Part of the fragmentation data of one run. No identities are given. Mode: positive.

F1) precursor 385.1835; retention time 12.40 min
strong (>30%): 137.060 383.170 385.187
medium (5-30%): 80.947 95.009 95.087 121.061 123.044 124.044 125.021 131.068 151.072 153.050 167.024 196.073 211.096 212.098 255.119 323.220 366.339 383.208 383.242

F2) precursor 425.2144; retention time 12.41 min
strong (>30%): 423.210 425.216
medium (5-30%): 80.947 109.105 121.030 121.103 123.040 138.066 184.075 191.111 193.096 235.125 236.085 239.087 242.285 246.160 251.118 253.106 306.219 363.173 368.227 369.189

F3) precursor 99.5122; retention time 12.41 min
strong (>30%): 79.000 88.004 97.010 98.008
medium (5-30%): 79.996 83.997 85.103 89.002 96.975

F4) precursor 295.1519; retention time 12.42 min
strong (>30%): 293.134 295.149
medium (5-30%): 123.039 167.034 179.067 179.103 181.090 182.091 190.880 195.102 211.092 221.119 223.098 234.117 236.090 237.064 237.117 238.116 247.869 283.031 293.097 293.172

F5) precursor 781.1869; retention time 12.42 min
strong (>30%): 781.190
medium (5-30%): 184.075 207.035 223.062 225.044 266.998 285.013 286.005 297.080 299.062 300.053 355.072 356.071 357.072 371.106 372.098 447.116 694.002 695.001
weak (<5%): 219.136 226.042 523.132

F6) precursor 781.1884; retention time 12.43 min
strong (>30%): 781.191
medium (5-30%): 184.074 299.062 355.072 357.065 371.102 372.098 373.098 445.121
weak (<5%): 223.068 225.044 266.999 282.055 286.008 297.083 300.061 359.030 374.108 431.084 446.120 504.111 693.987

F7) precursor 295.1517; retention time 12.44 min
strong (>30%): 295.153
medium (5-30%): 90.975 123.037 137.058 179.066 179.109 181.088 195.100 203.174 207.129 221.114 227.947 233.157 234.132 235.126 237.107 277.210 279.059 292.242 293.136 293.168 293.212

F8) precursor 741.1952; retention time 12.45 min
strong (>30%): 281.053 299.063 359.030
medium (5-30%): 149.045 167.057 225.041 239.096 267.006 285.011 300.066 301.062 326.969 341.019 344.977 355.069 361.029 415.036 429.083 430.078 503.112 504.113 505.112

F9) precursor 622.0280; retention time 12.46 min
strong (>30%): 622.027
medium (5-30%): 227.923 236.241 238.257 266.284 274.931 282.284 289.941 339.150 340.366 350.372 368.389 393.978 606.637 607.622
weak (<5%): 109.099 233.007 290.930 363.180 367.184 369.371 378.413

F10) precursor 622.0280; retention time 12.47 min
strong (>30%): 622.032
medium (5-30%): 109.102 123.042 123.120 225.931 245.938 248.919 254.248 282.278 284.291 311.944 350.383 368.392 476.008 540.001 558.017 606.623
weak (<5%): 198.080 250.257 289.943 379.420 619.481

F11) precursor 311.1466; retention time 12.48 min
strong (>30%): 311.151
medium (5-30%): 97.064 123.041 125.149 137.055 138.067 147.079 161.060 164.084 170.964 177.087 183.063 191.143 225.962 233.225 237.110 251.131 251.161 255.865 258.862 309.032 309.127

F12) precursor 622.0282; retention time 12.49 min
strong (>30%): 622.035
medium (5-30%): 163.108 221.118 229.924 237.115 247.927 252.927 254.252 266.289 269.136 269.271 287.946 312.328 338.377 350.378 368.387 382.405 420.290 475.989 540.008 606.617 620.506

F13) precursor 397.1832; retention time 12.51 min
strong (>30%): 395.165 395.344 397.184
medium (5-30%): 114.964 123.046 137.084 164.078 174.954 181.079 193.085 197.159 207.099 223.089 265.021 277.143 278.151 299.168 309.140 338.123 381.323 395.204 395.251

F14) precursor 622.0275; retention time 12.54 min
strong (>30%): 622.029
medium (5-30%): 95.084 153.167 175.124 228.912 237.115 254.253 256.266 265.103 282.278 289.939 290.923 332.267 349.156 350.375 368.384 378.413 379.412 396.417 469.948 594.018 606.617

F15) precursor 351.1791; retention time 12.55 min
strong (>30%): 351.177
medium (5-30%): 121.063 123.039 145.060 163.071 165.091 179.051 185.048 196.192 206.091 209.075 221.110 235.135 251.126 263.129 279.121 293.133 294.107 296.162 348.189 349.200 349.299

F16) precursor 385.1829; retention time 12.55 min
strong (>30%): 123.043 237.110 255.119 383.162 385.182
medium (5-30%): 97.100 99.042 110.973 121.101 135.079 165.044 167.030 181.051 209.081 209.116 210.088 225.046 251.097 309.158 361.711 383.285 383.326

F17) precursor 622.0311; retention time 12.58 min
strong (>30%): 622.034
medium (5-30%): 131.955 224.237 225.930 227.928 229.923 245.939 251.086 252.974 254.251 263.197 264.265 282.279 287.949 294.316 322.354 340.362 350.376 378.407 558.019 606.623 620.503

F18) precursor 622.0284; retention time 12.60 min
strong (>30%): 622.028
medium (5-30%): 95.085 111.113 116.973 236.245 238.255 243.946 246.921 254.248 264.268 282.282 305.138 322.341 340.364 350.377 368.387 378.406 393.965 457.983 540.010 606.617 619.361

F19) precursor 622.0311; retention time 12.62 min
strong (>30%): 622.030
medium (5-30%): 81.072 82.077 121.103 123.041 191.067 254.251 266.287 267.939 268.260 282.279 340.355 350.365 368.387 393.972 396.419 397.417 477.985 541.010 558.020 606.614 607.631

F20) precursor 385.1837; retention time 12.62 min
strong (>30%): 197.079 255.116 383.198 385.183
medium (5-30%): 80.946 113.058 121.061 121.988 126.034 139.041 165.053 165.090 165.161 183.061 196.068 240.093 254.154 256.128 328.681 339.345 343.130 383.268

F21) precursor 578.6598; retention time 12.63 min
strong (>30%): 578.661
medium (5-30%): 81.070 282.278 298.342 324.292 575.321
weak (<5%): 163.071 205.043 219.140 251.118 295.120 299.311 311.312 323.308 327.149 332.150 407.943 530.506 575.383 575.419 575.484 575.997

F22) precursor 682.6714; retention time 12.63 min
strong (>30%): 682.676
medium (5-30%): 123.039 123.115 264.265 265.264 268.271 278.279 282.280 283.288 284.295 286.275 296.297 297.292 300.289 311.146 312.329 314.308 662.652 664.631 664.670 679.682 680.686

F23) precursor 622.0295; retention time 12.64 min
strong (>30%): 622.027
medium (5-30%): 111.117 197.079 235.087 236.233 242.107 247.935 254.250 270.281 284.293 310.303 322.346 350.378 359.166 364.393 368.392 379.408 382.191 540.016 558.023 588.604 606.613

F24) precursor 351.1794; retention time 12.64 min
strong (>30%): 181.083 349.190 351.177
medium (5-30%): 105.068 121.106 123.045 149.099 163.146 165.059 165.086 175.113 213.185 233.125 235.091 235.127 238.112 253.169 265.109 291.118 291.169 293.141 296.124

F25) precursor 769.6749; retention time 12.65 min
strong (>30%): 164.986 179.001 194.997 197.012 213.005 769.675
medium (5-30%): 101.071 180.000 180.990 195.995 196.977 198.015 199.012 214.983 229.004 249.078 264.267 282.274 467.369 767.412 767.674 767.788

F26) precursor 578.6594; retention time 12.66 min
strong (>30%): 578.661
medium (5-30%): 81.069 282.276 298.350 299.350 310.306 326.382 557.487
weak (<5%): 123.039 198.092 221.116 222.122 296.235 296.262 311.314 326.349 345.232 376.343 381.194 407.208 525.273 575.293

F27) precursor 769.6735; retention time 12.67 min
strong (>30%): 179.002 197.012 229.002 769.673
medium (5-30%): 140.088 164.987 166.981 179.999 180.980 194.995 195.996 196.978 197.078 198.990 210.993 213.007 214.988 250.115 264.270 329.156 369.192 747.966

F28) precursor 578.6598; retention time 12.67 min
strong (>30%): 578.661
medium (5-30%): 95.085 275.120 295.283 298.346 310.312 326.381 327.375 562.589
weak (<5%): 138.065 196.098 215.110 235.132 276.093 277.108 277.150 293.165 299.088 304.159 328.381 561.520 576.415

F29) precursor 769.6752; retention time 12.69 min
strong (>30%): 179.001 194.994 229.000 769.674
medium (5-30%): 123.042 164.985 179.999 180.992 184.078 195.996 196.974 197.009 198.013 198.988 213.009 214.989 230.005 411.219 503.433 766.705 767.550 767.811

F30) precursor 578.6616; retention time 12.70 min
strong (>30%): 578.661
medium (5-30%): 236.113 282.279 293.112 298.344 311.321 326.371
weak (<5%): 93.031 101.069 165.050 198.183 221.195 251.127 254.125 255.123 279.285 283.286 349.198 389.261 575.345 576.437 576.557

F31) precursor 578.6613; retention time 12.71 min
strong (>30%): 578.660
weak (<5%): 123.081 127.074 197.074 224.073 249.065 264.225 277.147 280.103 296.266 299.285 310.307 324.293 326.374 329.171 375.245 507.272 558.498 563.479 575.303 575.435 576.405

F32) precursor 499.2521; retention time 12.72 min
strong (>30%): 325.164 497.250 497.313 499.252
medium (5-30%): 97.102 122.067 123.040 137.058 179.102 183.066 195.022 197.079 237.107 239.086 243.155 255.151 265.135 283.119 293.178 295.151 326.168 367.128

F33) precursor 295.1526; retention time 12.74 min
strong (>30%): 295.155
medium (5-30%): 90.964 90.983 94.074 123.042 137.060 158.016 162.021 163.109 177.087 179.075 193.049 195.100 202.136 207.051 223.085 223.130 236.139 237.113 256.266 270.991 272.972

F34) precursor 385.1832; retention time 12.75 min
strong (>30%): 115.075 123.042 137.058 255.121 385.187
medium (5-30%): 80.022 121.066 123.122 125.021 138.088 157.987 196.108 197.083 239.089 253.111 254.110 277.214 317.107 341.261 345.170 383.218 383.279

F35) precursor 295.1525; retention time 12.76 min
strong (>30%): 237.107 295.156
medium (5-30%): 80.024 123.042 128.001 153.093 158.962 163.072 179.005 181.081 181.123 207.108 209.062 211.109 221.132 223.091 229.190 233.118 235.122 276.127 293.141 293.281

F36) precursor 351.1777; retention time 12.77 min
strong (>30%): 351.180
medium (5-30%): 93.033 101.061 111.004 123.042 129.052 157.084 177.094 179.064 181.085 192.899 195.064 197.084 217.120 219.136 234.010 239.906 263.139 263.169 291.162 322.164 349.199

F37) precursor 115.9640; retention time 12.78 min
strong (>30%): 115.964
medium (5-30%): 98.960 102.948

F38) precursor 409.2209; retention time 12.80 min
strong (>30%): 407.164 409.220
medium (5-30%): 115.074 121.103 123.041 123.083 137.054 153.052 161.103 177.092 179.106 205.043 209.125 251.114 277.139 279.151 291.159 293.136 355.386 363.150 393.176 407.218

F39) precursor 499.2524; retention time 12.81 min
strong (>30%): 123.042 193.119 207.106 237.046 237.109 323.143 425.193 497.223
medium (5-30%): 109.064 111.118 134.977 164.074 249.149 253.147 255.128 265.114 273.143 313.163 337.280 405.220 435.398 453.254

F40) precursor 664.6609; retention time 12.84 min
strong (>30%): 136.062 250.253 252.269 264.272 278.284 282.282 298.280 300.289 439.207 646.644 648.669 662.496 662.653 664.652
medium (5-30%): 123.043 251.249 268.261 383.144 440.210 495.256 645.637 661.493

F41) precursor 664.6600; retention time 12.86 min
strong (>30%): 136.059 250.255 264.263 266.284 278.285 300.295 662.502 664.667
medium (5-30%): 95.086 123.114 251.258 262.256 265.277 268.266 279.267 311.294 396.421 439.207 607.399 646.647 648.663 662.575

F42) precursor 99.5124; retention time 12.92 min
strong (>30%): 88.004 97.009 98.003
medium (5-30%): 78.999 89.000

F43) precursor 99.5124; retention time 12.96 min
strong (>30%): 88.004 89.003 97.011 98.009
medium (5-30%): 78.998

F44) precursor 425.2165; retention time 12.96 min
strong (>30%): 121.101 123.043 135.078 151.148 179.070 193.092 195.182 209.085 237.084 237.113 241.169 255.121 297.133 311.157 335.180 353.163 380.404 381.369 408.396 420.976 423.194 423.226

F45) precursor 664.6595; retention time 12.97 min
strong (>30%): 97.101 123.042 136.062 137.052 250.252 262.251 264.269 266.283 278.285 280.260 282.274 284.286 296.300 312.328 378.416 646.650 647.658 648.673 650.642 662.510 662.639 664.667

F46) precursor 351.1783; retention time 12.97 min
strong (>30%): 349.194 351.180
medium (5-30%): 81.027 111.005 123.039 139.017 147.008 181.088 219.081 221.071 223.086 233.112 235.096 236.173 247.165 255.116 291.120 291.148 293.137 298.986 349.120 349.255

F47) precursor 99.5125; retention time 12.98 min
strong (>30%): 88.005 97.009 98.010
medium (5-30%): 78.998 83.995 89.002 94.002

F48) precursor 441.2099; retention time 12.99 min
strong (>30%): 237.113 439.208 441.215
medium (5-30%): 101.058 113.129 123.039 137.061 153.051 181.085 202.046 223.097 243.169 252.137 255.127 257.076 269.169 283.285 327.136 353.229 357.167 379.233 439.348

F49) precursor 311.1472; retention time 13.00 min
strong (>30%): 181.084 237.112 309.130 311.149
medium (5-30%): 82.946 121.112 123.041 124.054 125.022 138.065 163.047 169.049 184.892 193.082 195.103 209.994 239.086 249.145 254.124 273.870 292.096 294.141

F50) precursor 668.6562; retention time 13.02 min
strong (>30%): 666.677 668.652
medium (5-30%): 109.101 221.116 223.095 250.248 252.268 254.250 264.274 268.264 270.281 280.269 282.281 300.286 311.308 318.293 339.230 396.425 507.413 648.670 649.653 665.658

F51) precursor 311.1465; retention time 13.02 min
strong (>30%): 309.133 311.148
medium (5-30%): 81.071 98.061 123.042 124.045 135.083 137.056 157.092 163.076 171.104 175.112 179.055 191.004 193.084 213.119 223.107 235.131 237.131 251.103 251.132 309.168

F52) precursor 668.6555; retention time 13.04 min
strong (>30%): 668.657
medium (5-30%): 123.042 210.221 255.139 264.267 265.271 268.264 270.286 282.277 283.286 286.274 300.290 301.292 339.231 349.203 369.388 378.413 633.627 665.661 666.677
weak (<5%): 111.002 281.269

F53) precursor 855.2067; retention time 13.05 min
strong (>30%): 855.207
medium (5-30%): 207.032 223.062 225.043 266.998 281.052 285.013 299.066 300.062 355.071 356.069 357.068 371.099 372.104 373.100 445.122 446.123 447.117
weak (<5%): 224.064 297.084 301.059 430.095

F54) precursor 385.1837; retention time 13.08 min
strong (>30%): 123.042 197.081 383.171 383.202 385.181
medium (5-30%): 80.022 122.003 125.020 137.060 179.104 181.109 182.023 183.059 193.078 255.120 256.131 315.194 338.340 361.965 375.750 383.235 383.278

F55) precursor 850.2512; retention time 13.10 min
strong (>30%): 225.042 299.063 355.070 356.069 359.026 371.103 445.122 807.995
medium (5-30%): 223.067 239.090 267.003 268.988 281.050 285.012 286.007 287.010 300.065 357.066 358.063 372.109 373.099 429.089

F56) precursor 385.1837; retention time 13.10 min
strong (>30%): 123.041 255.121 383.170 383.205 385.185
medium (5-30%): 127.140 135.074 136.077 138.067 163.074 164.079 170.017 181.081 183.057 183.094 210.087 216.922 251.133 271.166 319.154 365.309 383.323

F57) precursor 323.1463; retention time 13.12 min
strong (>30%): 321.241 323.143
medium (5-30%): 98.983 150.837 158.089 179.109 181.083 196.004 197.114 205.084 209.076 233.905 243.885 261.898 265.107 279.866 279.928 283.117 287.161 305.143 321.134 321.174

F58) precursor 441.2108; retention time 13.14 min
strong (>30%): 101.057 123.042 137.055 181.089 193.087 251.127 255.118 439.195 439.230 441.209
medium (5-30%): 99.082 153.054 197.083 209.081 242.902 252.165 253.116 253.143 263.120 264.086 342.209 391.204

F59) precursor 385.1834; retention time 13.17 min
strong (>30%): 137.057 179.105 253.103 255.118 383.257 385.187
medium (5-30%): 97.067 121.099 123.043 138.068 164.082 183.061 210.117 217.065 252.115 309.176 313.125 338.345 339.123 353.204 383.216 383.292

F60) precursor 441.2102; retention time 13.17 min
strong (>30%): 123.042 237.113 439.198 439.252 441.210
medium (5-30%): 95.086 106.035 107.090 121.064 124.029 136.035 137.052 153.127 161.090 167.014 180.069 181.084 213.155 225.080 255.127 293.170 362.847

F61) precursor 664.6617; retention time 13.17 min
strong (>30%): 250.253 264.271 282.281 300.295 646.656 664.666
medium (5-30%): 81.071 83.085 121.066 136.061 236.236 252.267 278.282 283.277 284.117 296.295 298.273 394.399 410.433 507.409 648.659 662.654

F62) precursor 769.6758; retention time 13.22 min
strong (>30%): 164.985 179.001 194.996 197.011 229.004 769.677
medium (5-30%): 165.988 166.984 180.002 180.982 196.977 198.010 198.991 210.989 213.008 214.990 218.979 264.267 322.253 369.355 766.732
weak (<5%): 219.035

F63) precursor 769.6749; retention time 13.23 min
strong (>30%): 179.000 769.678
medium (5-30%): 164.985 180.980 194.996 210.989 213.007 214.984 229.000 267.082 766.721
weak (<5%): 123.043 195.997 196.971 197.013 214.008 215.989 237.111 264.272 749.719 767.694 767.745

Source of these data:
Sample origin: Citrus sinensis
MS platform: maXis 4G
Study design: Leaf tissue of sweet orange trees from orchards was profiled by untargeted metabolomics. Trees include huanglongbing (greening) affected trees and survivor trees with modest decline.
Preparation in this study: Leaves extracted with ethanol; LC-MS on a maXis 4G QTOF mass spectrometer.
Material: leaf
Extract: ethanol
Method: maXis 4G LC-MS
Study: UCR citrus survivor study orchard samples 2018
